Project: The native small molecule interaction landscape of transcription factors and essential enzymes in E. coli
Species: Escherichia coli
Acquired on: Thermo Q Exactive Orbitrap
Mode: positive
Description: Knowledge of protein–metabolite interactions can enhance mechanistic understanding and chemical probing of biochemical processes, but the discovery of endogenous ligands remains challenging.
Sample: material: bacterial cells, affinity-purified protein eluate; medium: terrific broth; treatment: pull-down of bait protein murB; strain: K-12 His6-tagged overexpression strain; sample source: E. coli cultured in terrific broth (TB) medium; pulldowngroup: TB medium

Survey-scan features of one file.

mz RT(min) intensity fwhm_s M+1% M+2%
1001.906 1.06 2.2e5 11 - -
129.052 1.06 2.1e5 11 - -
800.713 1.06 2.0e5 8 - -
196.940 1.06 2.0e5 9 - -
329.096 1.06 1.9e5 5 - -
1107.869 1.06 1.8e5 9 - -
537.981 1.06 1.7e5 16 - -
379.901 1.06 1.6e5 10 - -
822.696 1.06 1.4e5 8 - -
840.731 1.06 1.4e5 13 - -
151.034 1.06 1.3e5 15 - -
235.237 1.08 2.7e8 22 14 1
236.235 1.08 2.1e6 21 - -
563.960 1.08 1.4e6 20 - -
358.917 1.08 1.2e6 16 - -
778.828 1.08 1.1e6 10 15 -
414.032 1.08 7.0e5 21 - -
669.924 1.08 5.5e5 18 - -
862.810 1.08 5.1e5 10 - -
665.979 1.08 4.7e5 18 - -
709.942 1.08 4.1e5 10 - -
372.907 1.08 3.8e5 7 - -
749.960 1.08 3.7e5 18 - -
603.979 1.08 3.5e5 12 - -
793.924 1.08 3.2e5 13 - -
1294.556 1.08 2.7e5 8 - -
1085.888 1.08 2.4e5 7 - -
181.131 1.08 2.2e5 19 - -
233.944 1.08 2.2e5 9 - -
438.879 1.08 2.2e5 8 - -
1023.888 1.08 2.2e5 7 - -
551.836 1.08 1.7e5 8 - -
227.088 1.08 1.7e5 9 - -
844.722 1.08 1.7e5 5 - -
1391.289 1.08 1.7e5 18 - -
356.855 1.08 1.6e5 7 - -
157.083 1.08 1.6e5 9 - -
292.180 1.08 1.6e5 9 - -
568.841 1.08 1.4e5 10 - -
650.760 1.08 1.4e5 12 - -
